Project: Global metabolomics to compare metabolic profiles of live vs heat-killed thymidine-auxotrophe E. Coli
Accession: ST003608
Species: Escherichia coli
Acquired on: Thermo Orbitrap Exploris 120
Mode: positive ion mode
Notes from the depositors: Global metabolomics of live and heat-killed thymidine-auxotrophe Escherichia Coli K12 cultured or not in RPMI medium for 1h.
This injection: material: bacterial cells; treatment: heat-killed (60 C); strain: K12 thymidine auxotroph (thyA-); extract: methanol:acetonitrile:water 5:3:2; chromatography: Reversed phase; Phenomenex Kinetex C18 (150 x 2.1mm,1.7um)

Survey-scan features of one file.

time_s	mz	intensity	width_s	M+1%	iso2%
177	184.986	2.0e6	4	-	-
177	111.020	7.0e6	4	-	-
178	99.056	9.7e5	4	-	-
179	102.128	1.2e6	4	-	-
179	202.078	1.0e6	12	-	-
180	124.087	2.3e6	7	-	-
180	102.128	1.3e6	2	-	-
182	111.020	6.3e6	4	-	-
182	690.507	2.3e6	20	39	-
182	102.128	1.2e6	2	-	-
182	99.055	1.0e6	5	-	-
184	90.977	1.2e6	2	-	-
184	712.489	1.2e6	12	40	-
185	112.018	2.1e6	2	-	-
185	85.076	1.8e6	2	-	-
185	153.139	1.2e6	5	-	-
185	102.128	1.4e6	2	-	-
186	111.020	5.8e6	4	-	-
187	85.076	2.2e6	5	-	-
187	124.087	1.9e6	2	-	-
190	111.020	5.8e6	1	-	-
190	112.018	2.1e6	2	-	-
190	102.128	1.5e6	11	-	-
190	537.395	4.4e6	12	36	5
190	112.018	2.1e6	1	-	-
190	202.078	1.0e6	17	-	-
192	144.982	2.3e6	21	-	-
192	112.018	2.2e6	2	-	-
192	184.986	2.0e6	17	-	-
192	153.139	1.3e6	12	-	-
192	150.128	1.3e6	22	-	-
192	74.096	1.2e6	21	-	-
192	146.980	1.2e6	49	-	-
193	99.055	1.4e6	6	-	-
194	409.183	1.3e6	2	19	20
198	153.139	1.3e6	2	-	-
199	102.128	1.6e6	5	-	-
200	112.018	1.9e6	4	-	-
201	153.139	1.2e6	3	-	-
201	85.076	2.6e6	3	-	-
201	737.370	1.2e6	2	46	9
203	85.076	2.9e6	2	3	-
203	124.087	2.7e6	4	-	-
203	83.061	1.9e6	5	-	-
203	111.020	4.5e6	1	1	-
203	102.128	1.5e6	8	-	-
203	226.951	1.1e6	25	-	-
204	85.076	1.9e6	1	-	-
205	124.087	3.1e6	2	-	-
205	85.076	2.4e6	2	-	-
205	99.055	1.3e6	3	3	-
205	111.020	5.0e6	1	-	-
208	226.951	1.2e6	3	-	-
209	130.159	2.0e6	25	-	-
210	85.076	2.2e6	2	-	-
211	124.087	3.1e6	2	7	-
211	111.020	5.4e6	5	-	-
211	536.166	4.2e6	6	45	26
211	112.018	2.1e6	3	-	-
211	184.986	2.1e6	22	-	-
211	69.045	1.7e6	13	-	-
211	153.139	1.3e6	10	-	-
213	111.020	5.3e6	3	-	-
213	226.951	1.3e6	6	-	-
214	124.087	4.1e6	1	6	-
214	85.076	2.9e6	4	-	-
214	99.055	1.7e6	1	4	-
214	111.020	5.6e6	1	-	-
215	111.020	5.3e6	5	-	-
217	102.128	1.7e6	7	-	-
217	226.951	1.6e6	2	-	-
218	90.977	1.1e6	2	-	-
218	216.923	1.0e6	1	-	-
219	226.951	4.0e6	2	-	-
219	130.159	3.6e6	9	-	-
219	102.128	3.1e6	2	-	-
219	83.061	1.9e6	10	-	-
219	99.055	1.4e6	5	-	-
219	113.071	1.2e6	11	-	-
220	74.096	1.8e6	2	-	-
220	216.923	1.4e6	1	-	-
221	130.159	4.8e6	2	9	-
221	102.128	4.0e6	4	5	-
221	362.926	1.3e6	4	6	3
221	430.914	1.1e6	4	7	-
221	294.939	1.0e6	5	6	-
221	226.951	5.3e6	3	3	1
221	144.982	3.7e6	8	4	50
221	69.045	2.3e6	4	2	-
221	88.112	2.0e6	4	3	-
221	150.128	1.6e6	21	11	-
221	158.964	1.5e6	6	-	-
221	153.139	2.0e6	11	10	-
221	216.923	1.7e6	3	2	32
222	413.266	1.1e6	2	26	-
222	112.018	2.5e6	1	-	-
222	740.521	1.1e6	41	39	10
222	726.505	1.0e6	5	38	10
223	223.988	1.6e6	1	-	-
223	719.542	1.2e6	6	-	-
